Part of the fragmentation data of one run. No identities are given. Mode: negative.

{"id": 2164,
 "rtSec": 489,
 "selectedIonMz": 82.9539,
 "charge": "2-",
 "MZ": [66.9587, 82.9539],
 "h": [45, 999]}

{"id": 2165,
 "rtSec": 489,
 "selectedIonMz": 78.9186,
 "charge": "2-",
 "MZ": [63.9619, 78.9185],
 "h": [79, 999]}

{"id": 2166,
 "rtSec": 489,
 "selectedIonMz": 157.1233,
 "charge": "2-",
 "MZ": [59.0132, 73.0291, 87.0451, 91.0866, 97.0658, 99.0087, 111.0815, 112.9225, 113.0607, 113.0972, 114.9341, 139.0765, 157.1234, 179.0770],
 "h": [32, 6, 9, 5, 20, 6, 47, 76, 31, 107, 9, 42, 999, 5]}

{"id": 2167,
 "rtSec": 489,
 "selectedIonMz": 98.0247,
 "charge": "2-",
 "MZ": [50.4925, 51.7623, 55.6338, 59.6563, 65.8627, 66.0537, 98.0247, 99.9257],
 "h": [13, 13, 13, 13, 14, 14, 999, 62]}

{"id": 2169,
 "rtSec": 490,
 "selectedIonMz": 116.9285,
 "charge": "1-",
 "MZ": [73.0291, 99.9258, 116.9286],
 "h": [5, 109, 999]}

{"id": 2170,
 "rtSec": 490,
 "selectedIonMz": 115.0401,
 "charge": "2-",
 "MZ": [69.0341, 71.0134, 71.0498, 97.0295, 97.9313, 115.0401],
 "h": [80, 83, 566, 44, 68, 999]}

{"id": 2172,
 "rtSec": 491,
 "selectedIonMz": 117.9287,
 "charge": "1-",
 "MZ": [100.9259, 117.9287],
 "h": [106, 999]}

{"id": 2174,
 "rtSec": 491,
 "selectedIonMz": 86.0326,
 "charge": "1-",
 "MZ": [60.0059, 60.0147, 66.0132, 71.9166, 86.0326],
 "h": [15, 15, 18, 18, 999]}

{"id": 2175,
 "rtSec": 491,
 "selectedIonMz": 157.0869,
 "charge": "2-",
 "MZ": [57.0339, 59.0132, 73.0289, 83.8670, 85.9160, 87.0449, 92.1865, 97.0657, 111.0815, 112.9225, 113.0607, 113.0972, 113.6135, 114.9341, 139.0763, 140.5234, 141.8904, 157.0870],
 "h": [11, 46, 10, 7, 7, 12, 8, 10, 44, 111, 64, 156, 8, 16, 52, 8, 12, 999]}

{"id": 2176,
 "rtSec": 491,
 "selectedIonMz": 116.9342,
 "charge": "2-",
 "MZ": [73.0291, 99.9258],
 "h": [62, 999]}

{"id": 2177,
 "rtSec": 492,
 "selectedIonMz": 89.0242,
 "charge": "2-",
 "MZ": [53.7355, 56.8548, 60.9925, 62.8511, 71.0135, 72.0506, 81.1716, 82.1567, 84.4558, 87.0085, 89.0242, 91.6598, 93.1521, 93.8872, 95.1517, 95.8996],
 "h": [9, 10, 18, 9, 9, 8, 10, 8, 8, 10, 999, 9, 10, 9, 8, 8]}

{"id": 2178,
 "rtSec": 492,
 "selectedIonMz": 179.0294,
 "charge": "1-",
 "MZ": [59.0058, 79.9570, 80.9649, 87.0085, 87.0926, 135.0451, 141.0558, 151.0767, 152.9058, 158.8808, 179.0291],
 "h": [400, 389, 482, 649, 364, 907, 811, 999, 487, 447, 862]}

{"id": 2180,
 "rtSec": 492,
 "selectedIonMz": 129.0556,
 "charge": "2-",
 "MZ": [85.0293, 85.0657, 111.0452, 129.0558],
 "h": [999, 12, 14, 101]}

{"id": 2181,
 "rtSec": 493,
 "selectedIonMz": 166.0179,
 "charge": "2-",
 "MZ": [58.0291, 79.9570, 80.9649, 100.0404, 102.0561, 106.9808, 108.0455, 124.0074, 136.0166, 136.0404, 138.0561, 166.0181],
 "h": [7, 120, 23, 7, 25, 73, 159, 37, 7, 46, 449, 999]}

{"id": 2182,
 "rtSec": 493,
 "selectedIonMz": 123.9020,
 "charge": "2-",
 "MZ": [79.9571, 123.9021],
 "h": [8, 999]}

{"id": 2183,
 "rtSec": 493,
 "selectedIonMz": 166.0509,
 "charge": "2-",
 "MZ": [79.9570, 80.9649, 100.0404, 102.0560, 106.9808, 108.0455, 120.0453, 124.0073, 136.0403, 138.0561, 164.0354, 166.0509],
 "h": [271, 59, 15, 48, 172, 390, 18, 55, 99, 999, 15, 874]}

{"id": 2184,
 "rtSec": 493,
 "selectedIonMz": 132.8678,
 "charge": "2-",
 "MZ": [75.0084, 132.8679],
 "h": [10, 999]}

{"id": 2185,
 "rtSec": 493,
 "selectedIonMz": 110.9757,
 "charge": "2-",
 "MZ": [79.9571, 80.9648, 95.9522, 110.9757],
 "h": [90, 15, 25, 999]}

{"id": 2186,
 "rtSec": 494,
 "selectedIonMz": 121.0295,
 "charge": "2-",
 "MZ": [93.0345, 121.0295],
 "h": [7, 999]}

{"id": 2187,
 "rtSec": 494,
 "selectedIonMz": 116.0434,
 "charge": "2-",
 "MZ": [70.0375, 71.0135, 71.0497, 72.0531, 85.4021, 99.9258, 116.0434],
 "h": [82, 65, 83, 275, 71, 999, 862]}

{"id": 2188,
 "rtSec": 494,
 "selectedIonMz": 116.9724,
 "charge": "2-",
 "MZ": [73.0291, 99.9257],
 "h": [60, 999]}

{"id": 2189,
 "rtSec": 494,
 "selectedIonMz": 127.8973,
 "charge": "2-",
 "MZ": [57.9750, 85.0293, 86.0246, 101.0065, 127.8973],
 "h": [7, 7, 10, 9, 999]}

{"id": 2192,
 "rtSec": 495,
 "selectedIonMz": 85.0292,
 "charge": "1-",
 "MZ": [68.9558, 85.0293],
 "h": [6, 999]}

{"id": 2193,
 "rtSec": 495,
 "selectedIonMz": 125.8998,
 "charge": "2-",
 "MZ": [56.9798, 57.9751, 125.8998],
 "h": [15, 12, 999]}

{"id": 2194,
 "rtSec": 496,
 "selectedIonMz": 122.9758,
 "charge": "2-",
 "MZ": [59.0133, 64.9697, 79.9571, 94.9808, 122.9758],
 "h": [12, 22, 536, 514, 999]}

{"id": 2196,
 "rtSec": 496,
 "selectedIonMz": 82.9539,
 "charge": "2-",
 "MZ": [66.9587, 82.9539],
 "h": [39, 999]}

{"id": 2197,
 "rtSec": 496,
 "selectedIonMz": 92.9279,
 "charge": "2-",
 "MZ": [55.1254, 62.0403, 62.9078, 69.3154, 74.0141, 77.9777, 84.2937, 92.9279, 98.7354, 100.8351],
 "h": [5, 5, 7, 6, 7, 40, 7, 999, 7, 7]}

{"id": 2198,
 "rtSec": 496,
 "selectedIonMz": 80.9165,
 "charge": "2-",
 "MZ": [80.9165, 80.9649],
 "h": [999, 33]}

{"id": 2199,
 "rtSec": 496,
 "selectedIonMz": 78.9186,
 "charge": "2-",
 "MZ": [63.9619, 78.9186],
 "h": [107, 999]}

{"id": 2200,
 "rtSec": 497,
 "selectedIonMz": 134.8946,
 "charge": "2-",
 "MZ": [99.9258, 134.8946],
 "h": [14, 999]}

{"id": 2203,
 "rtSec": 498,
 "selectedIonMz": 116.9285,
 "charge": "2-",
 "MZ": [59.0133, 73.0291, 99.9258, 116.9285],
 "h": [9, 8, 103, 999]}

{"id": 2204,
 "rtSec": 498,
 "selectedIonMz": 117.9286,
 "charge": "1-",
 "MZ": [100.9259, 117.9287],
 "h": [97, 999]}

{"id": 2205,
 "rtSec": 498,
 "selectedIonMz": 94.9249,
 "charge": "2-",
 "MZ": [67.0297, 76.9697, 79.9570, 94.9250],
 "h": [34, 100, 304, 999]}

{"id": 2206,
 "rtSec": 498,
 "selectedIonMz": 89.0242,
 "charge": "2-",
 "MZ": [50.7663, 58.2335, 60.3701, 60.7803, 60.9926, 65.3347, 71.0134, 72.5892, 73.7137, 78.2880, 83.9971, 87.0087, 89.0242, 101.8144],
 "h": [6, 6, 6, 6, 8, 7, 17, 6, 6, 8, 6, 16, 999, 6]}

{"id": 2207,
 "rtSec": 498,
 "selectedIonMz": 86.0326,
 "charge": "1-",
 "MZ": [50.1697, 58.1678, 59.3165, 61.1442, 64.8915, 65.9943, 86.0326],
 "h": [16, 15, 15, 14, 15, 16, 999]}

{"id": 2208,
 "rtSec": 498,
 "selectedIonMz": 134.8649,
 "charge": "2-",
 "MZ": [99.9258, 134.8654],
 "h": [8, 999]}

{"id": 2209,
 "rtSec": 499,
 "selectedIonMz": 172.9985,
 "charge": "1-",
 "MZ": [59.0132, 71.0498, 79.9570, 97.0293, 98.0010, 111.0815, 115.0401, 127.1129, 129.0562, 136.8630, 172.9988],
 "h": [21, 48, 16, 22, 50, 20, 999, 35, 11, 15, 49]}

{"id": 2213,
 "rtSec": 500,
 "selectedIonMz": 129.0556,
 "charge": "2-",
 "MZ": [85.0293, 111.0453, 129.0557],
 "h": [999, 11, 54]}

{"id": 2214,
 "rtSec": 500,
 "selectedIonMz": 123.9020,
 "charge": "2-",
 "MZ": [79.9570, 123.9020],
 "h": [8, 999]}

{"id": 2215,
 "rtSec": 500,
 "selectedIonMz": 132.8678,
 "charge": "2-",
 "MZ": [132.8679, 132.9002, 132.9294, 133.0507],
 "h": [999, 41, 20, 6]}

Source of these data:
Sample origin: Mus musculus
Acquired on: Thermo Exactive Plus Orbitrap
Study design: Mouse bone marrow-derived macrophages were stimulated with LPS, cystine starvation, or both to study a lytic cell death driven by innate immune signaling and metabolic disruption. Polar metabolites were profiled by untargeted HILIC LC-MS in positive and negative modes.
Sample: material: bone marrow-derived macrophages; method: HILIC, negative mode; genotype: wild type; time: 9 h; treatment: cystine starvation plus LPS
Study: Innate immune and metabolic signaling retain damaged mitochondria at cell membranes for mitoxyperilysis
